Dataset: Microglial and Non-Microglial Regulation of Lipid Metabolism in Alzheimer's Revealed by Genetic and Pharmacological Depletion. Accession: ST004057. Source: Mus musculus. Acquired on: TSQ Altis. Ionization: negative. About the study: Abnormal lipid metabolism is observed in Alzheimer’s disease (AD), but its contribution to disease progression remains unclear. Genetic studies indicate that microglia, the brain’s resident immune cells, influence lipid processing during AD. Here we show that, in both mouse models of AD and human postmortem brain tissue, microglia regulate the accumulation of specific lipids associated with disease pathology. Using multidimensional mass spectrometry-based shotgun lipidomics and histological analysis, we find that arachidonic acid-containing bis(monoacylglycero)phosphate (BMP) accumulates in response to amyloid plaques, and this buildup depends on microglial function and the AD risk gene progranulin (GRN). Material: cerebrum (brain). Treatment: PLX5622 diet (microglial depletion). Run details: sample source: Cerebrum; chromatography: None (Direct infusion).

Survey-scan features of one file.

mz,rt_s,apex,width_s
889.6,23,7.3e4,10
812.7,23,6.9e4,11
825.9,23,6.7e4,5
757.6,23,4.2e4,13
665.3,23,2.8e4,6
624.3,23,2.7e4,10
676.5,23,2.6e4,8
997.8,23,2.5e4,16
706.5,23,2.3e4,8
923.4,23,2.2e4,10
994.7,23,1.8e4,8
849.7,24,5.8e4,10
816.4,24,4.4e4,9
950.9,24,3.2e4,12
819.1,24,3.1e4,5
917.2,24,3.0e4,8
992.0,24,2.6e4,2
998.8,24,2.6e4,4
939.3,24,2.0e4,23
759.4,25,6.6e4,8
770.6,25,5.1e4,16
630.4,25,4.1e4,8
869.6,25,4.1e4,14
955.6,25,3.5e4,8
903.7,25,3.4e4,6
692.5,25,2.6e4,20
660.6,25,2.2e4,5
972.5,25,2.2e4,18
709.0,25,2.1e4,6
746.6,26,4.8e5,6
728.6,26,1.8e5,8
744.6,26,1.7e5,6
784.6,26,6.9e4,6
864.7,26,6.1e4,15
893.7,26,6.1e4,4
736.9,26,4.2e4,3
968.6,26,3.7e4,6
612.4,26,3.2e4,11
992.5,26,3.2e4,10
973.4,26,3.2e4,17
997.5,26,2.9e4,11
634.2,26,2.2e4,6
928.1,26,1.6e4,8
971.9,26,1.3e4,8
766.6,26,8.6e5,7
687.5,26,4.5e5,7
754.6,26,1.1e5,6
730.6,26,6.2e4,4
856.6,26,4.3e4,23
732.5,26,3.9e4,11
994.0,26,3.7e4,6
713.6,26,3.7e4,21
680.4,26,3.3e4,14
652.4,26,2.8e4,4
914.4,26,2.8e4,4
912.4,26,2.7e4,6
762.6,27,4.0e5,4
840.6,27,3.4e5,7
727.6,27,1.5e5,10
639.5,27,4.1e4,31
621.5,27,3.0e4,14
605.4,27,3.0e4,10
905.8,27,2.9e4,9
932.6,27,2.9e4,11
954.7,27,2.6e4,23
949.3,27,2.6e4,8
916.4,27,2.4e4,12
764.6,28,1.7e5,7
724.5,28,6.1e4,10
878.6,28,5.8e4,6
655.5,28,5.0e4,20
892.6,28,4.6e4,14
707.2,28,3.6e4,6
981.6,28,3.6e4,6
871.8,28,3.0e4,5
649.9,28,2.7e4,6
948.2,28,2.4e4,5
964.4,28,2.3e4,10
943.2,28,2.1e4,2
650.7,28,2.0e4,4
962.4,28,1.9e4,10
966.7,28,1.8e4,8
790.6,29,1.3e6,9
768.6,29,1.0e5,6
938.5,29,3.4e4,6
876.1,29,3.2e4,9
918.1,29,3.1e4,13
704.0,29,2.9e4,8
828.8,29,2.7e4,6
926.1,29,1.9e4,7
970.9,29,1.6e4,6
868.4,30,3.8e4,11
933.9,30,3.4e4,6
814.8,30,3.1e4,6
999.5,30,3.1e4,6
757.0,30,2.7e4,5
861.6,31,4.6e4,41
899.3,31,3.5e4,8
609.4,31,3.3e4,35
631.5,31,3.0e4,3
996.4,31,3.0e4,9
986.7,31,2.9e4,10
985.0,31,2.8e4,6
817.6,31,5.7e4,33
872.6,31,5.2e4,22
711.5,31,3.9e4,39
670.5,31,3.2e4,18
953.4,31,2.4e4,7
928.5,31,1.9e4,10
986.3,31,1.8e4,10
616.8,31,1.3e4,6
678.5,32,2.2e5,22
763.6,32,1.6e5,9
958.9,32,4.0e4,2
907.6,32,3.9e4,16
940.5,32,3.4e4,15
852.3,32,3.2e4,4
952.8,32,2.8e4,26
648.0,32,2.7e4,6
626.3,32,2.4e4,13
807.5,33,5.4e4,32
879.4,33,3.8e4,23
947.4,33,3.0e4,9
869.0,33,2.8e4,4
650.5,33,2.8e4,26
991.2,33,2.8e4,12
855.8,33,2.5e4,13
682.2,33,2.0e4,5
874.1,33,1.8e4,6
790.6,34,1.4e6,6
931.6,34,3.3e4,8
933.0,34,3.2e4,6
876.5,34,3.1e4,30
662.1,34,2.9e4,14
963.4,34,2.5e4,9
988.4,34,2.0e4,4
875.8,34,1.2e4,6
909.6,35,3.7e4,17
752.2,35,3.2e4,6
801.7,35,3.1e4,9
843.9,35,3.0e4,3
984.4,35,2.8e4,5
900.2,35,1.8e4,7
846.4,35,4.8e4,6
703.1,35,4.3e4,6
712.5,35,3.1e4,11
956.5,35,2.5e4,10
989.6,35,2.5e4,8
719.9,35,2.3e4,9
623.8,35,2.2e4,7
697.0,35,2.1e4,5
926.9,35,1.9e4,13
827.7,36,5.8e4,22
852.7,36,4.5e4,26
870.5,36,3.5e4,12
624.4,36,2.4e4,10
636.6,36,2.0e4,6
764.6,37,2.2e5,7
647.4,37,4.8e4,17
859.5,37,4.5e4,24
897.6,37,3.3e4,18
707.5,37,3.1e4,7
979.5,37,2.8e4,21
651.6,37,2.8e4,9
803.0,37,2.7e4,6
606.3,37,2.7e4,6
682.6,37,2.4e4,22
935.3,37,2.4e4,12
987.5,38,3.4e4,12
677.5,39,4.7e4,14
845.6,39,4.1e4,23
976.7,39,3.1e4,14
983.3,39,3.0e4,6
941.1,39,2.7e4,3
913.9,39,2.6e4,5
959.2,39,2.4e4,6
879.0,39,4.7e4,6
937.3,39,3.8e4,5
983.8,39,3.1e4,17
973.6,39,3.1e4,9
957.6,39,2.3e4,6
951.0,39,2.1e4,9
926.2,39,2.0e4,6
918.1,39,1.6e4,3
825.6,40,8.2e4,25
620.0,40,3.5e4,7
967.3,40,3.4e4,16
714.2,40,3.3e4,3
931.4,40,3.1e4,17
941.7,40,3.1e4,24
901.5,40,2.7e4,12
981.6,40,2.5e4,7
906.2,40,2.3e4,6
955.5,41,3.3e4,6
712.9,41,3.2e4,3
690.5,41,3.0e4,12
965.3,41,2.7e4,18
624.3,41,2.6e4,18
797.6,42,7.9e4,27
756.6,42,7.6e4,18
